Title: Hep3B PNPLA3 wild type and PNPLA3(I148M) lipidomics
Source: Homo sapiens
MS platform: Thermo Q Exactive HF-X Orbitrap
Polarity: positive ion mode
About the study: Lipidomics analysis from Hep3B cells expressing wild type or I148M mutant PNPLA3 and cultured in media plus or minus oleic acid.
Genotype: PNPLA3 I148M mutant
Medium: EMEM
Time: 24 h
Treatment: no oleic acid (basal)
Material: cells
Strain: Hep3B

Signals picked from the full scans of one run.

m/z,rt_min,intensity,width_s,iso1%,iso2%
752.501,11.47,5.6e6,11,-,-
764.710,11.47,5.4e6,10,-,-
653.549,11.47,5.1e6,6,46,-
1550.115,11.47,5.0e6,9,102,57
913.579,11.47,2.5e6,5,47,-
765.727,11.47,2.4e6,12,-,-
753.492,11.47,2.4e6,9,-,-
656.524,11.47,1.7e6,7,-,-
726.794,11.47,1.2e6,10,-,-
758.696,11.48,1.7e6,12,-,-
1482.056,11.48,1.7e6,9,109,-
1509.081,11.48,1.7e6,18,-,-
758.419,11.48,1.4e6,4,-,-
1576.126,11.48,1.4e6,6,-,-
1464.097,11.48,1.3e6,16,-,-
1546.088,11.48,1.2e6,4,118,-
1568.162,11.50,3.3e6,12,90,-
850.559,11.50,1.9e6,13,-,-
667.613,11.50,1.4e6,18,-,-
1522.085,11.50,1.0e6,4,-,-
1515.120,11.50,9.5e5,5,-,-
1564.128,11.50,8.6e5,9,-,-
785.505,11.51,1.5e6,8,-,-
1474.084,11.53,5.1e6,7,94,41
784.670,11.53,3.4e6,15,-,-
1508.085,11.53,1.2e6,15,-,-
797.528,11.53,1.2e6,15,-,-
738.383,11.53,1.1e6,18,-,-
282.279,11.53,1.0e6,12,-,-
1520.086,11.53,8.2e5,8,-,-
784.650,11.54,5.0e6,6,-,-
723.510,11.54,3.4e6,12,50,-
1448.066,11.54,1.4e6,8,103,-
600.468,11.54,9.3e5,21,-,-
754.479,11.54,8.8e5,5,-,-
1523.089,11.54,8.5e5,10,-,-
687.630,11.54,8.1e5,16,-,-
603.534,11.56,6.8e6,12,38,14
791.046,11.56,2.7e6,14,-,-
778.200,11.56,2.4e6,12,-,-
738.504,11.56,1.9e6,8,67,-
779.191,11.56,1.3e6,11,-,-
733.593,11.56,8.4e5,5,-,-
657.592,11.56,8.3e5,12,-,-
719.596,11.57,2.9e6,13,-,-
1458.052,11.57,2.3e6,6,77,-
796.525,11.57,2.3e6,19,-,-
790.577,11.57,2.2e6,13,-,-
636.496,11.57,1.0e6,6,-,-
564.534,11.57,9.5e5,5,-,-
783.614,11.57,9.2e5,5,-,-
823.544,11.57,9.1e5,13,-,-
702.652,11.57,8.5e5,27,-,-
803.612,11.57,7.8e5,7,-,-
496.420,11.57,6.2e5,10,-,-
1501.102,11.58,5.2e6,12,46,21
880.590,11.58,2.6e6,11,53,-
1596.117,11.58,1.3e6,10,77,-
482.405,11.58,8.7e5,21,-,-
864.569,11.60,1.0e6,14,-,-
1575.069,11.60,9.5e5,6,-,-
644.494,11.60,9.3e5,22,-,-
1507.088,11.60,8.2e5,10,-,-
748.492,11.60,7.8e5,4,-,-
771.514,11.60,7.3e5,8,-,-
764.531,11.62,4.6e6,26,-,-
765.525,11.62,1.8e6,11,-,-
1572.106,11.62,1.6e6,9,-,-
1570.097,11.62,1.5e6,8,-,-
1624.078,11.62,1.4e6,5,88,-
699.604,11.62,7.7e5,14,-,-
739.571,11.62,7.0e5,8,-,-
1554.070,11.63,3.4e6,6,107,56
1484.067,11.63,3.0e6,6,81,60
834.528,11.63,2.7e6,12,54,-
847.603,11.63,2.4e6,7,-,-
762.487,11.63,7.9e5,4,-,-
816.590,11.64,2.1e6,12,-,-
802.606,11.64,1.6e6,9,-,-
736.658,11.64,1.0e6,4,-,-
1580.082,11.64,9.2e5,5,115,-
1505.054,11.64,9.1e5,4,88,-
828.623,11.64,9.0e5,12,-,-
1510.079,11.64,8.0e5,11,-,-
1571.104,11.66,1.4e6,11,-,-
1522.085,11.66,1.1e6,5,-,-
672.524,11.66,7.8e5,14,-,-
846.600,11.67,4.1e6,11,-,-
728.522,11.67,2.8e6,7,45,-
860.540,11.67,1.0e6,10,-,-
1462.082,11.67,7.1e5,4,-,-
770.509,11.69,9.8e5,14,-,-
688.519,11.69,6.3e5,5,-,-
653.550,11.70,2.2e6,8,-,-
1512.181,11.72,3.1e6,9,-,-
690.543,11.72,2.6e6,12,55,-
616.538,11.72,7.7e5,6,-,-
1591.161,11.72,7.5e5,6,-,-
1486.163,11.73,1.8e6,7,-,-
1478.115,11.73,1.7e6,14,105,-
817.578,11.73,8.3e5,3,-,-
726.241,11.73,5.8e5,5,-,-
804.553,11.75,4.4e6,10,51,-
753.549,11.75,4.2e6,11,-,-
791.571,11.75,2.2e6,13,-,-
1504.132,11.75,2.0e6,18,-,-
875.563,11.75,9.1e5,4,-,-
1511.176,11.76,3.2e6,9,-,-
1473.158,11.76,2.3e6,7,70,-
892.589,11.76,2.3e6,7,-,-
1513.181,11.76,1.9e6,7,-,-
1496.148,11.76,1.2e6,19,-,-
1506.222,11.78,5.4e6,7,89,38
759.699,11.78,3.4e6,10,40,-
1485.159,11.78,2.0e6,9,-,-
751.600,11.78,1.7e6,12,-,-
615.534,11.78,1.6e6,8,-,-
1565.142,11.78,1.2e6,9,-,-
1499.176,11.79,6.1e6,11,78,-
1541.140,11.79,1.6e6,6,-,-
837.610,11.79,1.4e6,18,-,-
313.274,11.79,1.2e6,11,-,-
1559.173,11.79,1.2e6,7,131,-
753.233,11.79,1.2e6,9,116,-
786.548,11.79,1.1e6,5,-,-
849.619,11.79,1.1e6,17,-,-
797.651,11.79,1.0e6,16,-,-
784.500,11.81,3.4e6,17,50,-
791.047,11.81,3.0e6,17,-,-
778.200,11.81,2.5e6,17,-,-
779.192,11.81,1.4e6,18,-,-
753.988,11.81,1.1e6,7,-,-
1531.151,11.82,6.1e6,13,43,21
860.616,11.82,4.0e6,18,60,-
1592.160,11.82,2.0e6,13,94,81
822.540,11.82,1.8e6,19,-,-
827.562,11.82,1.5e6,14,-,-
1572.118,11.82,1.1e6,9,-,-
741.635,11.82,9.8e5,12,-,-
753.464,11.82,8.9e5,7,-,-
801.907,11.82,8.1e5,11,-,-
1505.133,11.83,1.9e6,17,59,-
831.570,11.83,1.8e6,23,-,-
556.441,11.83,1.1e6,26,-,-
682.540,11.83,1.1e6,8,-,-
1525.192,11.83,1.0e6,8,-,-
910.631,11.83,9.8e5,13,-,-
1069.737,11.83,9.7e5,5,-,-
780.089,11.83,9.5e5,6,-,-
1580.163,11.83,8.9e5,10,-,-
784.992,11.83,7.8e5,13,-,-
1052.709,11.85,5.1e6,6,51,19
1568.163,11.85,3.5e6,11,103,54
1554.144,11.85,1.9e6,11,-,-
887.636,11.85,1.3e6,11,-,-
777.565,11.85,1.2e6,17,-,-
540.447,11.85,9.4e5,21,-,-
628.499,11.85,8.0e5,22,-,-
1530.147,11.86,6.2e6,11,-,-
1492.130,11.86,3.2e6,10,92,45
1563.203,11.86,1.5e6,10,-,-
1528.124,11.86,8.1e5,21,-,-
1556.162,11.88,3.1e6,13,90,60
826.559,11.88,3.1e6,16,-,-
788.595,11.88,2.4e6,15,-,-
794.595,11.88,2.4e6,10,51,-
823.544,11.88,8.7e5,6,-,-
830.567,11.89,3.0e6,24,-,-
341.305,11.89,2.8e6,16,33,-
570.547,11.89,2.0e6,5,-,-
746.200,11.89,8.4e5,9,-,-
1564.211,11.91,1.5e6,10,-,-
710.560,11.91,1.2e6,10,-,-
819.608,11.91,1.0e6,18,78,-
665.460,11.91,7.1e5,9,-,-
746.649,11.92,4.2e6,12,-,-
784.651,11.92,4.0e6,14,-,-
740.642,11.92,2.4e6,15,-,-
752.570,11.92,2.2e6,16,-,-
684.202,11.92,1.1e6,13,-,-
803.894,11.92,1.1e6,10,-,-
868.588,11.92,7.4e5,6,-,-
339.289,11.94,3.3e6,10,28,-
792.062,11.94,1.0e6,19,-,-
1574.120,11.94,9.6e5,13,123,-
367.320,11.94,9.0e5,10,-,-
766.345,11.94,8.1e5,15,-,-
601.519,11.95,3.4e6,7,56,-
1488.099,11.95,1.5e6,11,81,-
1550.115,11.96,3.1e6,9,90,91
1519.147,11.96,2.8e6,10,70,-
1508.071,11.96,1.7e6,7,78,60
818.606,11.96,1.4e6,26,-,-
817.388,11.96,1.2e6,9,-,-
778.900,11.96,8.5e5,6,-,-
818.567,11.98,4.3e6,19,-,-
1512.098,11.98,3.3e6,10,100,90
1576.130,11.98,2.4e6,10,75,52
1524.098,11.98,1.0e6,15,97,-
1532.065,11.99,3.4e6,5,108,90
1655.110,11.99,1.8e6,5,111,-
911.562,11.99,1.4e6,7,70,-
760.370,11.99,1.0e6,5,-,-
653.550,12.01,2.9e6,6,48,-
766.456,12.01,1.4e6,5,-,-
913.578,12.01,1.3e6,6,-,-
482.405,12.01,1.2e6,33,-,-
674.510,12.01,9.1e5,5,-,-
930.606,12.02,4.1e6,6,67,-
819.571,12.02,2.6e6,16,-,-
692.558,12.02,2.6e6,18,53,-
771.563,12.02,2.0e6,11,-,-
1538.112,12.02,1.8e6,15,101,82
563.503,12.02,1.7e6,12,-,-
214.379,12.02,1.5e6,6,-,-
1580.160,12.02,9.9e5,5,-,-
792.590,12.04,5.0e6,21,54,-
512.415,12.04,1.3e6,20,-,-
1517.127,12.04,7.0e5,6,-,-
1566.140,12.04,5.9e5,16,-,-
627.534,12.05,3.6e6,11,-,-
790.537,12.05,1.9e6,10,-,-
1498.086,12.07,1.0e6,7,73,-
1537.099,12.07,7.5e5,4,-,-
703.541,12.07,5.9e5,26,-,-
589.519,12.08,2.8e6,9,30,-
784.518,12.08,1.7e6,20,-,-
850.559,12.08,1.1e6,9,69,-
1476.101,12.08,6.9e5,5,-,-
805.554,12.08,5.8e5,4,-,-
829.625,12.08,5.5e5,6,-,-
1503.115,12.08,5.4e5,8,-,-
746.942,12.08,5.0e5,4,-,-
752.520,12.09,9.5e5,9,-,-
282.279,12.09,8.4e5,11,-,-
791.538,12.09,8.4e5,9,-,-
541.450,12.09,4.9e5,8,-,-
713.655,12.11,2.3e6,10,70,-
600.468,12.11,1.3e6,33,-,-
762.564,12.11,1.0e6,19,-,-
730.682,12.11,8.2e5,5,-,-
1564.127,12.11,7.8e5,12,120,-
468.389,12.11,6.9e5,24,-,-
723.511,12.11,6.6e5,22,-,-
1485.073,12.11,5.7e5,5,-,-
716.558,12.12,4.4e6,18,48,-
776.515,12.12,1.4e6,4,-,-
1307.069,12.12,1.1e6,6,-,-
668.617,12.12,1.0e6,34,44,-
672.525,12.12,8.3e5,17,-,-
1521.070,12.12,8.0e5,5,105,-
527.435,12.12,6.9e5,23,-,-
577.479,12.12,6.0e5,9,-,-
703.656,12.12,5.7e5,9,-,-
1313.109,12.12,5.4e5,6,-,-
1507.144,12.12,5.3e5,7,-,-
700.529,12.12,5.0e5,6,-,-
502.498,12.14,2.5e6,8,39,-
1344.080,12.14,9.6e5,8,87,-
1332.081,12.14,6.6e5,8,-,-
613.519,12.15,5.1e6,7,47,11
1098.013,12.15,4.6e6,5,81,35
264.268,12.15,2.8e6,8,20,-
1500.096,12.15,1.2e6,10,81,65
1508.069,12.15,1.2e6,5,94,-
1076.033,12.15,8.1e5,4,56,-
576.475,12.17,1.8e6,7,-,-
1306.065,12.17,1.2e6,9,-,-
639.534,12.17,7.8e5,8,-,-
565.519,12.17,6.9e5,4,-,-
659.513,12.17,6.6e5,22,-,-
1308.068,12.17,5.7e5,4,-,-
582.557,12.18,1.8e6,7,37,-
1078.727,12.18,6.4e5,6,-,-
1568.086,12.18,5.7e5,6,91,-
848.616,12.20,1.4e6,42,52,-
687.631,12.20,1.1e6,27,-,-
628.499,12.20,9.8e5,33,-,-
683.657,12.20,7.2e5,26,-,-
585.477,12.20,5.6e5,19,-,-
685.203,12.20,5.3e5,11,-,-
665.459,12.20,4.9e5,19,-,-
591.535,12.21,2.5e6,12,-,-
864.575,12.21,2.3e6,10,52,-
699.603,12.21,9.8e5,31,47,-
526.519,12.21,5.6e5,5,-,-
894.607,12.21,5.5e5,5,-,-
767.628,12.21,5.5e5,10,-,-
805.555,12.21,5.4e5,12,-,-
339.289,12.21,4.8e5,15,-,-
836.544,12.22,3.5e6,14,-,-
918.607,12.22,2.5e6,7,61,33
641.550,12.22,1.9e6,6,47,-
274.274,12.22,1.4e6,27,-,-
901.579,12.22,1.0e6,6,49,-
708.549,12.22,8.5e5,17,-,-
790.606,12.22,7.5e5,20,-,-
246.101,12.22,7.3e5,40,-,-
1628.110,12.22,5.4e5,4,90,-
719.608,12.24,1.7e6,11,46,-
665.598,12.24,1.1e6,31,-,-
802.560,12.24,7.6e5,19,-,-
886.632,12.25,3.6e6,13,56,17
703.625,12.25,2.1e6,24,-,-
784.650,12.25,1.4e6,11,-,-
778.597,12.25,1.2e6,13,51,-
728.520,12.25,5.1e5,14,-,-
592.538,12.27,1.1e6,13,-,-
852.508,12.27,6.0e5,7,-,-
837.547,12.28,1.9e6,15,-,-
821.586,12.28,1.3e6,17,-,-
707.490,12.28,4.9e5,19,-,-
686.627,12.30,3.7e6,29,-,-
526.431,12.30,1.9e6,26,-,-
665.655,12.30,1.9e6,25,50,-
742.574,12.30,1.9e6,16,-,-
227.070,12.30,1.1e6,51,-,-
798.528,12.30,9.7e5,7,-,-
644.494,12.30,9.6e5,39,-,-
540.447,12.30,9.5e5,32,-,-
844.584,12.31,2.5e6,7,54,14
667.613,12.31,1.8e6,32,-,-
745.656,12.31,1.6e6,18,-,-
683.608,12.31,1.6e6,24,-,-
707.605,12.31,1.1e6,14,-,-
657.593,12.31,1.1e6,33,-,-
556.442,12.31,9.7e5,31,-,-
313.321,12.31,6.4e5,26,-,-
791.571,12.31,5.6e5,11,-,-
695.645,12.31,5.0e5,10,-,-
681.650,12.33,5.2e6,27,49,-
848.555,12.33,7.7e5,29,-,-
743.577,12.34,8.4e5,13,-,-
666.601,12.34,8.0e5,24,-,-
702.622,12.36,6.7e6,32,-,-
729.660,12.36,1.1e6,17,-,-
702.651,12.36,9.6e5,29,-,-
718.646,12.36,9.2e5,26,-,-
700.527,12.36,7.4e5,7,-,-
708.609,12.36,5.3e5,17,-,-
768.590,12.37,6.4e6,13,48,16
800.607,12.37,5.2e6,16,24,-
833.586,12.37,3.6e6,34,-,-
723.602,12.37,1.5e6,22,-,-
496.420,12.37,9.1e5,31,-,-
810.531,12.37,8.2e5,7,-,-
752.522,12.37,7.1e5,5,-,-
452.394,12.37,7.0e5,26,-,-
693.686,12.37,6.6e5,6,-,-
658.596,12.37,6.2e5,19,-,-
570.457,12.39,1.8e6,45,-,-
584.473,12.39,1.1e6,52,-,-
828.622,12.39,9.2e5,9,44,-
589.519,12.39,8.1e5,9,-,-
688.521,12.39,7.9e5,29,-,-
438.379,12.39,5.8e5,17,-,-
810.511,12.39,5.7e5,12,-,-
684.611,12.40,7.9e5,26,-,-
854.638,12.40,7.5e5,13,-,-
726.543,12.40,7.0e5,8,-,-
823.545,12.40,6.0e5,14,-,-
817.392,12.40,5.0e5,7,-,-
614.484,12.42,1.8e6,40,-,-
882.599,12.42,1.4e6,5,51,-
658.510,12.42,1.4e6,57,-,-
790.536,12.42,1.0e6,6,-,-
586.517,12.42,9.9e5,5,-,-
791.051,12.42,6.6e5,8,-,-
849.560,12.42,5.9e5,12,-,-
826.558,12.43,9.5e5,8,-,-
861.665,12.43,4.9e5,5,-,-
932.623,12.45,6.7e6,6,70,21
655.566,12.45,5.8e6,6,43,-
856.582,12.45,5.8e6,5,48,-
718.574,12.45,4.1e6,20,42,-
858.597,12.45,3.2e6,7,51,-
546.525,12.45,2.5e6,6,44,-
564.535,12.45,2.5e6,5,45,-
780.590,12.45,1.2e6,5,-,-
704.556,12.45,8.2e5,13,-,-
1578.147,12.45,5.7e5,5,-,-
915.596,12.46,2.5e6,6,59,-
773.526,12.46,1.5e6,4,-,-
828.574,12.46,1.3e6,13,59,-
601.519,12.46,1.1e6,9,57,-
824.540,12.46,8.7e5,8,-,-
658.539,12.46,5.3e5,24,-,-
725.855,12.46,5.0e5,5,-,-
744.589,12.48,1.4e6,16,-,-
728.785,12.49,3.9e6,7,-,-
740.422,12.49,3.7e6,7,-,-
1568.161,12.49,3.0e6,6,87,-
772.523,12.49,1.8e6,8,-,-
1465.167,12.49,1.5e6,3,100,-
729.777,12.49,1.5e6,5,-,-
632.525,12.49,1.3e6,5,-,-
889.580,12.51,4.9e6,6,44,-
1516.130,12.51,2.1e6,6,88,-
741.438,12.51,2.0e6,5,-,-
1594.176,12.51,1.9e6,9,93,-
